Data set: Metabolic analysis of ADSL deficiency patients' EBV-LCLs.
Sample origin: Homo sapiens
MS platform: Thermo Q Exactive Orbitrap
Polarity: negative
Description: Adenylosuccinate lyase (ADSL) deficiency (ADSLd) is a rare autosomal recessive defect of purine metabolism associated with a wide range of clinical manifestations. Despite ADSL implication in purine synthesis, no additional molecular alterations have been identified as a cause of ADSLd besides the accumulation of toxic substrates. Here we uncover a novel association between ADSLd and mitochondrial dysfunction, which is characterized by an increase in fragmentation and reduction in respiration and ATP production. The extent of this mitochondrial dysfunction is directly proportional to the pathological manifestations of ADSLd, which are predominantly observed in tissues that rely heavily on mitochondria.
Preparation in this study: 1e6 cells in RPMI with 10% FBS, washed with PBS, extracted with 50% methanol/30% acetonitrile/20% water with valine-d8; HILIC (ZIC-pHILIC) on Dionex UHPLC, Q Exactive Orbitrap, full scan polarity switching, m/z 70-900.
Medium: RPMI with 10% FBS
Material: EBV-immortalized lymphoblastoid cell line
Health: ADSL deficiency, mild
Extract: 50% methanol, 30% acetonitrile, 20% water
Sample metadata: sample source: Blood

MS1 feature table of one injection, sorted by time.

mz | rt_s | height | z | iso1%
205.072 | 99 | 8.9e4 | - | -
169.051 | 99 | 8.8e4 | - | -
234.098 | 99 | 7.7e4 | - | -
331.140 | 99 | 7.7e4 | - | -
277.108 | 99 | 7.0e4 | - | -
159.030 | 99 | 6.9e4 | - | -
295.119 | 99 | 6.3e4 | - | -
100.004 | 99 | 5.9e4 | - | -
301.093 | 99 | 5.7e4 | - | -
140.072 | 101 | 5.7e5 | - | -
176.039 | 101 | 5.3e5 | - | -
247.082 | 101 | 2.5e5 | - | -
99.926 | 101 | 1.9e5 | - | -
438.244 | 101 | 1.7e5 | - | -
189.077 | 101 | 1.6e5 | - | -
99.009 | 101 | 9.2e4 | - | -
144.916 | 101 | 6.1e4 | - | -
244.119 | 102 | 2.9e5 | - | -
156.943 | 102 | 1.1e5 | - | -
147.066 | 102 | 7.2e4 | - | -
282.099 | 102 | 7.1e4 | - | -
218.067 | 102 | 5.5e4 | - | -
73.030 | 103 | 5.0e5 | - | -
184.061 | 103 | 3.3e5 | - | -
193.072 | 103 | 2.9e5 | - | -
175.061 | 103 | 2.4e5 | - | -
191.083 | 103 | 1.3e5 | - | -
220.083 | 103 | 1.0e5 | - | -
120.046 | 103 | 7.4e4 | - | -
200.174 | 103 | 5.5e4 | - | -
90.971 | 104 | 5.6e5 | - | -
147.030 | 104 | 3.7e5 | - | -
96.970 | 106 | 4.8e5 | - | -
172.062 | 106 | 7.9e4 | - | -
281.099 | 106 | 6.6e4 | - | -
114.936 | 106 | 5.4e4 | - | -
221.067 | 106 | 5.1e4 | - | -
118.051 | 107 | 1.1e5 | - | -
219.187 | 107 | 1.1e5 | - | -
205.832 | 107 | 6.1e4 | - | -
165.019 | 108 | 5.7e5 | - | -
125.900 | 108 | 3.3e5 | - | -
164.035 | 108 | 2.5e5 | - | -
161.046 | 108 | 2.3e5 | - | -
127.897 | 108 | 1.6e5 | - | -
176.817 | 108 | 1.5e5 | - | -
144.067 | 108 | 1.1e5 | - | -
544.351 | 108 | 9.0e4 | - | -
179.056 | 108 | 8.0e4 | - | -
214.833 | 108 | 5.8e4 | - | -
203.834 | 108 | 5.6e4 | - | -
212.835 | 108 | 5.5e4 | - | -
374.213 | 108 | 4.9e4 | - | -
160.062 | 109 | 2.3e5 | - | -
192.034 | 109 | 1.2e5 | - | -
134.865 | 109 | 1.2e5 | - | -
194.869 | 109 | 1.0e5 | - | -
172.992 | 109 | 4.9e4 | - | -
437.240 | 111 | 7.0e5 | - | -
196.867 | 111 | 7.5e4 | - | -
121.066 | 111 | 5.7e4 | - | -
190.072 | 112 | 1.3e5 | - | -
114.056 | 112 | 1.1e5 | - | -
171.848 | 112 | 8.5e4 | - | -
116.960 | 112 | 6.8e4 | - | -
222.915 | 112 | 6.3e4 | - | -
134.961 | 112 | 5.6e4 | - | -
183.139 | 113 | 5.4e4 | - | -
313.079 | 114 | 5.8e4 | - | -
114.902 | 114 | 5.5e4 | - | -
83.036 | 116 | 6.5e4 | - | -
116.035 | 117 | 8.4e4 | - | -
93.018 | 117 | 7.2e4 | - | -
873.672 | 117 | 5.6e4 | - | -
480.310 | 118 | 7.5e4 | - | -
139.040 | 119 | 7.1e4 | - | -
207.139 | 119 | 5.6e4 | - | -
75.006 | 121 | 5.1e5 | - | -
120.067 | 121 | 8.4e4 | - | -
103.059 | 121 | 5.6e4 | - | -
134.895 | 121 | 5.2e4 | - | -
73.030 | 122 | 5.2e5 | - | -
75.002 | 122 | 4.2e5 | - | -
75.014 | 122 | 3.1e5 | - | -
98.949 | 122 | 1.0e5 | - | -
75.026 | 123 | 1.5e5 | - | -
94.030 | 123 | 9.8e4 | - | -
137.061 | 123 | 5.9e4 | - | -
103.999 | 124 | 7.1e5 | - | -
74.991 | 124 | 2.2e5 | - | -
75.027 | 124 | 1.2e5 | - | -
104.987 | 124 | 9.5e4 | - | -
97.030 | 124 | 7.5e4 | - | -
75.020 | 124 | 7.2e4 | - | -
141.924 | 124 | 6.7e4 | - | -
105.038 | 124 | 6.0e4 | - | -
75.015 | 126 | 5.2e5 | - | -
75.002 | 126 | 4.4e5 | - | -
188.986 | 126 | 1.0e5 | - | -
163.077 | 126 | 6.4e4 | - | -
127.015 | 126 | 6.3e4 | - | -
342.135 | 126 | 5.4e4 | - | -
219.140 | 126 | 4.8e4 | - | -
75.007 | 127 | 7.2e5 | - | -
295.228 | 127 | 7.5e4 | - | -
76.988 | 127 | 7.4e4 | - | -
171.031 | 128 | 7.6e4 | - | -
145.087 | 128 | 5.3e4 | - | -
213.150 | 128 | 5.1e4 | - | -
84.991 | 129 | 6.5e4 | - | -
239.112 | 129 | 6.2e4 | - | -
252.169 | 129 | 6.0e4 | - | -
199.007 | 131 | 2.4e5 | - | -
114.936 | 131 | 1.8e5 | - | -
75.018 | 131 | 1.3e5 | - | -
137.024 | 131 | 1.1e5 | - | -
386.183 | 131 | 9.8e4 | - | -
297.135 | 131 | 8.8e4 | - | -
267.160 | 131 | 7.8e4 | - | -
202.109 | 132 | 3.8e5 | - | -
204.913 | 132 | 7.5e4 | - | -
236.093 | 132 | 7.2e4 | - | -
235.121 | 132 | 6.9e4 | - | -
244.171 | 132 | 6.5e4 | - | -
328.156 | 132 | 6.2e4 | - | -
89.043 | 132 | 5.7e4 | - | -
191.108 | 132 | 5.5e4 | - | -
114.936 | 133 | 2.7e5 | - | -
245.103 | 133 | 1.1e5 | - | -
223.109 | 133 | 6.9e4 | - | -
221.801 | 133 | 5.7e4 | - | -
176.976 | 133 | 5.3e4 | - | -
125.900 | 134 | 3.6e5 | - | -
107.934 | 134 | 3.2e5 | - | -
194.869 | 134 | 3.1e5 | - | -
196.867 | 134 | 2.7e5 | - | -
76.970 | 134 | 2.4e5 | - | -
205.832 | 134 | 1.6e5 | - | -
219.167 | 134 | 1.2e5 | - | -
149.061 | 134 | 1.0e5 | - | -
305.176 | 134 | 9.8e4 | - | -
221.082 | 134 | 6.8e4 | - | -
217.108 | 134 | 4.8e4 | - | -
75.015 | 136 | 5.9e5 | - | -
75.002 | 136 | 5.9e5 | - | -
78.919 | 136 | 2.1e5 | - | -
207.830 | 136 | 1.0e5 | - | -
219.208 | 136 | 8.3e4 | - | -
114.902 | 136 | 8.1e4 | - | -
74.995 | 136 | 7.9e4 | - | -
219.142 | 136 | 7.0e4 | - | -
249.782 | 136 | 5.6e4 | - | -
105.936 | 137 | 5.8e5 | - | -
144.975 | 137 | 5.2e5 | - | -
203.834 | 137 | 1.9e5 | - | -
75.026 | 137 | 1.4e5 | - | -
171.012 | 137 | 8.5e4 | - | -
154.942 | 137 | 7.0e4 | - | -
73.030 | 138 | 5.2e5 | - | -
192.067 | 138 | 3.2e5 | - | -
186.113 | 138 | 1.8e5 | - | -
188.093 | 138 | 1.6e5 | - | -
188.035 | 138 | 1.3e5 | - | -
174.955 | 138 | 1.1e5 | - | -
217.083 | 138 | 1.0e5 | - | -
215.056 | 138 | 1.0e5 | - | -
124.002 | 138 | 1.0e5 | - | -
75.021 | 138 | 9.2e4 | - | -
224.763 | 138 | 8.0e4 | - | -
118.005 | 138 | 6.7e4 | - | -
371.066 | 138 | 6.0e4 | - | -
235.954 | 138 | 5.6e4 | - | -
154.051 | 138 | 5.2e4 | - | -
125.900 | 139 | 2.9e5 | - | -
188.939 | 139 | 2.5e5 | - | -
176.039 | 139 | 2.0e5 | - | -
353.050 | 139 | 1.6e5 | - | -
109.041 | 139 | 1.1e5 | - | -
158.082 | 139 | 1.0e5 | - | -
92.026 | 139 | 8.5e4 | - | -
186.974 | 139 | 7.0e4 | - | -
108.996 | 141 | 6.2e5 | - | -
170.997 | 141 | 5.5e5 | - | -
228.932 | 141 | 5.2e5 | - | -
178.051 | 141 | 3.2e5 | - | -
334.897 | 141 | 2.6e5 | - | -
294.904 | 141 | 2.3e5 | - | -
400.869 | 141 | 1.9e5 | - | -
115.001 | 141 | 1.6e5 | - | -
173.957 | 141 | 1.5e5 | - | -
71.012 | 141 | 1.5e5 | - | -
232.925 | 141 | 1.3e5 | - | -
219.107 | 141 | 9.4e4 | - | -
272.922 | 141 | 6.8e4 | - | -
377.983 | 141 | 6.4e4 | - | -
139.007 | 141 | 6.4e4 | - | -
141.011 | 141 | 5.8e4 | - | -
105.056 | 141 | 5.6e4 | - | -
162.960 | 142 | 5.7e5 | - | -
154.947 | 142 | 1.9e5 | - | -
